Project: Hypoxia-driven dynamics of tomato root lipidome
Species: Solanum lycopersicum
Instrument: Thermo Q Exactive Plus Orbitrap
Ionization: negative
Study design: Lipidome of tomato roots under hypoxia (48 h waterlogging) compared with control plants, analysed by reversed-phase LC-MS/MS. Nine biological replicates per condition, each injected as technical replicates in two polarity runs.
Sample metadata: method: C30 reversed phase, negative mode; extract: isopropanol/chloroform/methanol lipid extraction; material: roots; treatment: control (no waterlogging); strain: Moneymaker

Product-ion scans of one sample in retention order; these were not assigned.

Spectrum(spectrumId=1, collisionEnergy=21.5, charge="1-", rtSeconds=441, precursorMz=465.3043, peaks=[(128.173, 25), (265.920, 27), (364.861, 26), (400.041, 28), (465.304, 1000)])

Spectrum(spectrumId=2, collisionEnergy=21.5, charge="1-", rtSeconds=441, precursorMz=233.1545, peaks=[(100.926, 9), (148.816, 11), (158.067, 9), (171.866, 9), (188.943, 12), (233.154, 1000)])

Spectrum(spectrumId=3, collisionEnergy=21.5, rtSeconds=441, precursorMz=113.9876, peaks=[(68.994, 1000), (69.998, 952), (97.930, 758), (113.988, 141)])

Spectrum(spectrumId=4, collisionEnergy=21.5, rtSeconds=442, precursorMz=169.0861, peaks=[(70.066, 560), (71.049, 99), (125.060, 64), (125.096, 1000), (169.086, 431)])

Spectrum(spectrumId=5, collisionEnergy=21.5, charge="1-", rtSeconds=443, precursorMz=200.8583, peaks=[(99.924, 78), (200.859, 1000)])

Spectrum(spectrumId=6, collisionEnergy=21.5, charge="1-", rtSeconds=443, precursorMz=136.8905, peaks=[(93.033, 89), (93.044, 18), (136.891, 1000)])

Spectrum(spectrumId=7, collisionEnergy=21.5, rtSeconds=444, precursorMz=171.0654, peaks=[(117.127, 164), (127.075, 1000), (127.111, 324), (171.065, 680)])

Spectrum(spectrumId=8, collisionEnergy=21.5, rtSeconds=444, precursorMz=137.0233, peaks=[(53.015, 107), (71.051, 173), (71.056, 498), (71.060, 238), (93.033, 948), (93.044, 119), (97.950, 101), (99.924, 149), (137.023, 1000)])

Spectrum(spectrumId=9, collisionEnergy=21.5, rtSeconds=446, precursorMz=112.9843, peaks=[(68.994, 1000), (112.984, 105)])

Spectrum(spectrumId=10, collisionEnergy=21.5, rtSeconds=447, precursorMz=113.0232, peaks=[(68.994, 1000)])

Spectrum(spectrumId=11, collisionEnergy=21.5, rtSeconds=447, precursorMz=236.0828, peaks=[(50.079, 87), (65.916, 105), (71.026, 179), (71.030, 369), (79.999, 94), (91.930, 209), (103.919, 353), (145.930, 151), (151.810, 89), (174.008, 241), (176.024, 693), (178.040, 1000), (190.928, 96), (236.083, 285)])

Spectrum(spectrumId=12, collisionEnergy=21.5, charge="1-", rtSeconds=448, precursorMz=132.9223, peaks=[(100.932, 109), (115.919, 1000), (116.920, 42), (132.922, 216)])

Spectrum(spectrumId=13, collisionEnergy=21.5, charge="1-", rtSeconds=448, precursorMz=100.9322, peaks=[(99.924, 229), (100.902, 8), (100.925, 216), (100.932, 1000), (100.966, 6)])

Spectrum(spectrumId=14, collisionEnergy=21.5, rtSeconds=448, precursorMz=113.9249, peaks=[(68.994, 215), (69.998, 206), (97.930, 118), (113.925, 1000)])

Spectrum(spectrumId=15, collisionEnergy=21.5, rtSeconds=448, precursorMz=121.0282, peaks=[(53.010, 30), (62.085, 26), (77.915, 24), (94.028, 35), (100.924, 48), (113.067, 27), (115.133, 29), (121.028, 1000)])

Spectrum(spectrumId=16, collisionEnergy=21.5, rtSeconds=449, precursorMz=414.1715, peaks=[(55.975, 111), (74.927, 129), (99.924, 570), (115.919, 416), (144.922, 498), (335.651, 123), (369.174, 1000)])

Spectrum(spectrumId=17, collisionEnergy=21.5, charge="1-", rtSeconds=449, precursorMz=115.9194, peaks=[(99.924, 110), (115.919, 1000)])

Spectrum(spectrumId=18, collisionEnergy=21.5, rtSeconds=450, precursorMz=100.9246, peaks=[(83.929, 25), (100.925, 1000)])

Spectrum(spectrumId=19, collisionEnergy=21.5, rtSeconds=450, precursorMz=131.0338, peaks=[(70.910, 143), (70.914, 61), (85.065, 43), (87.044, 164), (98.938, 55), (99.924, 365), (113.925, 1000), (131.034, 84)])

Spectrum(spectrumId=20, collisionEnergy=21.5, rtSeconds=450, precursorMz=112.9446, peaks=[(68.994, 1000)])

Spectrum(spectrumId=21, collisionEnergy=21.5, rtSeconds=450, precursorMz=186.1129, peaks=[(73.963, 47), (115.920, 80), (125.096, 637), (127.835, 53), (142.094, 61), (142.897, 121), (158.892, 208), (186.113, 1000)])

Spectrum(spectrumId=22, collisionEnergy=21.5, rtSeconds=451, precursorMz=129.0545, peaks=[(70.944, 367), (70.948, 564), (84.937, 162), (84.984, 308), (85.028, 405), (99.925, 1000), (101.023, 156), (129.054, 339)])

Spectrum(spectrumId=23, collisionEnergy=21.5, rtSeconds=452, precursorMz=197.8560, peaks=[(85.112, 19), (99.924, 29), (146.143, 23), (197.856, 1000)])

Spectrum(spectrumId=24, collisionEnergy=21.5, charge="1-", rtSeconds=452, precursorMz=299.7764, peaks=[(71.053, 42), (71.058, 113), (71.062, 58), (71.065, 43), (75.007, 35), (112.984, 93), (199.851, 125), (299.776, 1000)])

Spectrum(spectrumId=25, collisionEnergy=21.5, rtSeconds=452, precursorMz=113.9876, peaks=[(68.994, 1000), (69.998, 867), (70.055, 122), (70.059, 70), (97.930, 494), (113.988, 207)])

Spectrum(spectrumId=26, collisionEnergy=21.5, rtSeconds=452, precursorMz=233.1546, peaks=[(70.878, 31), (70.882, 17), (75.007, 9), (83.049, 13), (188.945, 11), (197.922, 9), (214.910, 11), (230.883, 10), (233.154, 1000)])

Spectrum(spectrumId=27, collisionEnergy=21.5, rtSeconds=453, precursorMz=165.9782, peaks=[(150.027, 22), (165.978, 1000)])

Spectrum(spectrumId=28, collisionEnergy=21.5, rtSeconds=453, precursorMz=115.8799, peaks=[(99.924, 1000), (115.879, 70)])

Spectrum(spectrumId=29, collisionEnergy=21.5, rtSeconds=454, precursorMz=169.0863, peaks=[(89.089, 67), (97.065, 151), (124.085, 60), (125.060, 128), (125.096, 1000), (169.086, 468)])

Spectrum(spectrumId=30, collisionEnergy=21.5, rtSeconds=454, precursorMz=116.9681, peaks=[(71.057, 49), (99.924, 1000), (100.925, 149), (116.967, 63)])

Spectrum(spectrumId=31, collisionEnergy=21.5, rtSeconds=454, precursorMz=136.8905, peaks=[(93.033, 90), (108.021, 16), (136.891, 1000)])

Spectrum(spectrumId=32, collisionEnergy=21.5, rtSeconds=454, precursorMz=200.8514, peaks=[(99.924, 1000)])

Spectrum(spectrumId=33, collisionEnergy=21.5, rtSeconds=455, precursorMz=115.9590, peaks=[(70.065, 176), (99.924, 1000), (115.961, 68)])

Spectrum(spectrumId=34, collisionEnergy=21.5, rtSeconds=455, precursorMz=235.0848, peaks=[(53.004, 109), (66.997, 139), (70.090, 1000), (90.932, 270), (102.932, 224), (103.919, 196), (134.894, 233), (145.016, 490), (146.959, 338), (199.851, 413)])

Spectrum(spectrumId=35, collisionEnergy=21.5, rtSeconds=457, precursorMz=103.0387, peaks=[(57.033, 990), (59.049, 210), (99.924, 282), (100.925, 1000), (103.039, 432)])

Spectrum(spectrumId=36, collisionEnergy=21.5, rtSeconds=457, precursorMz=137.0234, peaks=[(70.934, 450), (93.033, 722), (129.980, 99), (137.024, 1000)])

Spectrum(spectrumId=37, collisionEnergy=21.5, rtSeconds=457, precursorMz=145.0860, peaks=[(99.924, 57), (100.932, 390), (101.932, 38), (115.919, 1000), (116.919, 105), (116.927, 39)])

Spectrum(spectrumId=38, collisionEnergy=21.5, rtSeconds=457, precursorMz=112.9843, peaks=[(68.994, 1000), (112.984, 95)])

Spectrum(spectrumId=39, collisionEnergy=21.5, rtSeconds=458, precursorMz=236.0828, peaks=[(91.930, 353), (103.919, 646), (145.930, 264), (146.937, 111), (174.009, 276), (176.025, 833), (178.040, 1000), (190.927, 170), (199.850, 146), (236.085, 230)])

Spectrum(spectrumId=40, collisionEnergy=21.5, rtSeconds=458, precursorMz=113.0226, peaks=[(68.994, 1000)])

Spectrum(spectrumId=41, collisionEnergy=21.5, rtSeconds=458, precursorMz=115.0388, peaks=[(68.994, 101), (97.930, 99), (99.924, 1000)])

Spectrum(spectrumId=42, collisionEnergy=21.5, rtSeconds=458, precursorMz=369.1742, peaks=[(50.945, 28), (52.893, 24), (67.959, 24), (71.053, 54), (71.058, 64), (71.061, 44), (116.927, 54), (196.859, 30), (233.165, 93), (295.182, 136), (369.173, 1000)])

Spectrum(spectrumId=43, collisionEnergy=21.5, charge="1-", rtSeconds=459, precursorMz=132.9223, peaks=[(100.932, 105), (115.919, 1000), (116.919, 36), (132.922, 204)])

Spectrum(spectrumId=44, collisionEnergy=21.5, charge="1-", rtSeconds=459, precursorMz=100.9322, peaks=[(99.924, 260), (100.903, 6), (100.925, 228), (100.932, 1000), (100.965, 8)])

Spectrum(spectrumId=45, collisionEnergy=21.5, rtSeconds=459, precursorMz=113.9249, peaks=[(59.049, 9), (68.994, 250), (69.998, 209), (97.930, 117), (113.925, 1000)])

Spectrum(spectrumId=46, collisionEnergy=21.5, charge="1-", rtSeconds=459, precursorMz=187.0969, peaks=[(79.096, 26), (91.017, 25), (109.107, 21), (113.924, 35), (116.927, 46), (125.096, 548), (126.099, 33), (142.897, 85), (143.898, 89), (158.892, 115), (159.893, 100), (175.117, 26), (187.097, 1000)])

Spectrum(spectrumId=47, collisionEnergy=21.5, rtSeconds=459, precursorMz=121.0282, peaks=[(58.928, 26), (94.028, 40), (100.924, 40), (121.028, 1000)])

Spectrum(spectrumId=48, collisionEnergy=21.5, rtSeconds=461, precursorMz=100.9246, peaks=[(99.924, 281), (100.898, 5), (100.925, 246), (100.932, 1000)])

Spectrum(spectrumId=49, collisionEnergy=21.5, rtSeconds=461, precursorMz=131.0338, peaks=[(70.912, 51), (70.916, 105), (85.065, 37), (87.044, 204), (98.938, 36), (99.924, 310), (113.925, 1000), (131.034, 77)])

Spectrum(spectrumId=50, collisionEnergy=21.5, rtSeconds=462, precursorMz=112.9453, peaks=[(68.994, 1000)])

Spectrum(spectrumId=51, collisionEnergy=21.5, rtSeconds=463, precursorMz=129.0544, peaks=[(59.012, 183), (66.981, 193), (70.909, 624), (70.913, 517), (84.937, 340), (84.984, 354), (85.028, 549), (85.034, 206), (99.924, 1000), (129.055, 312)])

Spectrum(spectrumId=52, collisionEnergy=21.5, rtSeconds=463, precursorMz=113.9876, peaks=[(68.994, 1000), (69.998, 843), (70.057, 228), (97.930, 565), (113.988, 170)])

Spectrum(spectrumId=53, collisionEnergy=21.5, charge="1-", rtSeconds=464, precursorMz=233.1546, peaks=[(50.072, 8), (83.049, 19), (233.154, 1000)])

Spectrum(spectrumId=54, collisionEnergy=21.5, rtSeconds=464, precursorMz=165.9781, peaks=[(115.919, 22), (165.978, 1000)])

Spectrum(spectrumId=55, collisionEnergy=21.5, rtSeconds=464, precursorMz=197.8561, peaks=[(61.987, 29), (99.924, 25), (197.856, 1000)])

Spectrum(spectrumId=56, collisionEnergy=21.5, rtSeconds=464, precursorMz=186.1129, peaks=[(50.958, 38), (99.924, 83), (112.984, 57), (125.096, 577), (127.888, 39), (139.889, 56), (142.897, 112), (158.892, 152), (186.113, 1000)])

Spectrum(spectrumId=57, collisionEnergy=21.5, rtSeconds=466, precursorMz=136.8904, peaks=[(93.033, 116), (105.861, 15), (108.020, 13), (136.891, 1000)])

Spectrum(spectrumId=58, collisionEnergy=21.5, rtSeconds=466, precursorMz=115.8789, peaks=[(99.924, 1000), (115.881, 54)])

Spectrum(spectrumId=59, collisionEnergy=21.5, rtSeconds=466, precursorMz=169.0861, peaks=[(71.049, 61), (97.065, 61), (125.060, 101), (125.096, 1000), (159.933, 59), (169.086, 463)])

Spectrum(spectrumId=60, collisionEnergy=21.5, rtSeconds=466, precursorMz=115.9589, peaks=[(99.924, 1000)])

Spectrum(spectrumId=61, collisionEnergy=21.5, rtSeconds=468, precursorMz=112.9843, peaks=[(68.994, 1000), (112.984, 100)])

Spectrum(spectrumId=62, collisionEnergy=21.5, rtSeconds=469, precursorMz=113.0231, peaks=[(68.994, 1000)])

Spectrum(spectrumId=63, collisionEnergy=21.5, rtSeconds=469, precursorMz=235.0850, peaks=[(77.962, 277), (90.932, 659), (102.932, 403), (103.919, 288), (134.893, 534), (145.016, 1000), (146.958, 436), (173.011, 381), (199.850, 798)])

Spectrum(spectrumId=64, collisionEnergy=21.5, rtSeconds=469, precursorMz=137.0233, peaks=[(93.033, 1000), (137.023, 847)])

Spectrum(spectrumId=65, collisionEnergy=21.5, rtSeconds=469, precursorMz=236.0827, peaks=[(71.053, 184), (71.058, 290), (71.062, 194), (91.930, 284), (103.919, 345), (145.930, 125), (154.050, 87), (174.009, 245), (176.024, 650), (178.040, 1000), (199.851, 134), (200.850, 109), (227.269, 90), (236.085, 167)])

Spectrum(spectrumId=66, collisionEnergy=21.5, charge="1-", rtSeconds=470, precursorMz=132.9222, peaks=[(100.932, 102), (115.919, 1000), (116.920, 42), (132.922, 188)])

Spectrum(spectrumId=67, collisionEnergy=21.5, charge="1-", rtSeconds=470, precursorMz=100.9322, peaks=[(99.924, 251), (100.900, 6), (100.925, 230), (100.932, 1000), (100.967, 7)])

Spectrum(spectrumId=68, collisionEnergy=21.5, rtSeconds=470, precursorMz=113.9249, peaks=[(68.994, 230), (69.998, 227), (97.930, 114), (113.925, 1000)])

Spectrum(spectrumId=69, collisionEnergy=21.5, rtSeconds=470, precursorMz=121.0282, peaks=[(94.028, 39), (121.028, 1000)])

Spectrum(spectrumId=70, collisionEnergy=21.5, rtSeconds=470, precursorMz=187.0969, peaks=[(67.068, 25), (125.096, 477), (129.868, 28), (141.126, 28), (142.897, 77), (143.898, 77), (158.893, 124), (159.893, 88), (187.097, 1000)])

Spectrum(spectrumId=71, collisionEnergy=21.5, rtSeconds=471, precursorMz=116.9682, peaks=[(99.924, 1000), (100.924, 168), (116.971, 58)])

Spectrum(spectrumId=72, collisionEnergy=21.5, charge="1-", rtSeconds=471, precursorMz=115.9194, peaks=[(99.924, 115), (115.919, 1000)])

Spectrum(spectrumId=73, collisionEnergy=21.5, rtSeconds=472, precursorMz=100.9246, peaks=[(99.924, 334), (100.896, 5), (100.903, 6), (100.925, 277), (100.932, 1000), (100.965, 8)])

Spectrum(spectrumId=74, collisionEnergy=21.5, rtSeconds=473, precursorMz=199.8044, peaks=[(99.924, 1000), (183.856, 142)])

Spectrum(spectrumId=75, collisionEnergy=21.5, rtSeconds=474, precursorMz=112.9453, peaks=[(68.994, 1000)])

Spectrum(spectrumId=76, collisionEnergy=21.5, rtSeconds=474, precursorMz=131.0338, peaks=[(85.064, 32), (87.044, 176), (98.937, 63), (99.924, 373), (113.925, 1000), (131.034, 86)])

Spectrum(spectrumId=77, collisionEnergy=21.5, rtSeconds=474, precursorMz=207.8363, peaks=[(63.034, 837), (204.148, 1000)])

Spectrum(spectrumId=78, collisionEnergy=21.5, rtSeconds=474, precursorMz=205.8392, peaks=[(61.014, 193), (62.970, 193), (71.052, 230), (71.057, 837), (71.061, 420), (71.064, 354), (95.978, 200), (112.017, 207), (125.872, 272), (161.893, 1000), (162.892, 594)])

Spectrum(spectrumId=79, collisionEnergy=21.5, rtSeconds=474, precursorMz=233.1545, peaks=[(117.928, 10), (233.154, 1000)])

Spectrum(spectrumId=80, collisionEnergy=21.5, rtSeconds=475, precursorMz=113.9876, peaks=[(68.994, 1000), (69.998, 884), (97.930, 624), (113.988, 139)])

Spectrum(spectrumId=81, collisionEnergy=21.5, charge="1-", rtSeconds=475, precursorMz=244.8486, peaks=[(99.924, 156), (180.988, 71), (200.858, 1000)])

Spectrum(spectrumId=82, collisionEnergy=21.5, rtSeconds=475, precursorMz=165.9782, peaks=[(56.043, 18), (115.919, 20), (116.927, 19), (165.978, 1000)])

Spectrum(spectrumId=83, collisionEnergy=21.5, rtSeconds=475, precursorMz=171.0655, peaks=[(52.029, 112), (58.941, 123), (127.075, 1000), (127.111, 146), (151.189, 118), (171.066, 683)])

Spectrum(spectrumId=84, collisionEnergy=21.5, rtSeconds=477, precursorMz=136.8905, peaks=[(58.063, 12), (93.033, 108), (107.123, 12), (136.891, 1000)])

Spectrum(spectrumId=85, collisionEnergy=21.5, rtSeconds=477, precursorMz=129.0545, peaks=[(84.937, 234), (84.984, 527), (85.028, 634), (97.930, 321), (99.924, 1000), (101.023, 203), (129.054, 295)])

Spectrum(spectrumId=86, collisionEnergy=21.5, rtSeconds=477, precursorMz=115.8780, peaks=[(70.383, 150), (99.924, 1000)])

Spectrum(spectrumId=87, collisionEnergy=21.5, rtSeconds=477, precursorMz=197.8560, peaks=[(97.930, 31), (153.114, 19), (153.981, 24), (186.996, 18), (197.856, 1000)])

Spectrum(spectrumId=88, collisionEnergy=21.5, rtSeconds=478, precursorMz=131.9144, peaks=[(99.924, 75), (100.932, 72), (115.919, 1000)])

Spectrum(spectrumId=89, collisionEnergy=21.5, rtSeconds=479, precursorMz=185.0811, peaks=[(64.934, 107), (99.924, 367), (123.080, 228), (125.096, 230), (140.899, 457), (141.091, 902), (156.894, 1000), (185.081, 774)])

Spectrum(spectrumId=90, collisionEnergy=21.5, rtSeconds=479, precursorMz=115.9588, peaks=[(99.924, 1000), (115.958, 48)])

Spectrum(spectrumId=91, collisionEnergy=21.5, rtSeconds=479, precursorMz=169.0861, peaks=[(64.011, 59), (71.049, 68), (97.064, 68), (125.060, 128), (125.070, 61), (125.096, 1000), (161.160, 61), (169.086, 488)])
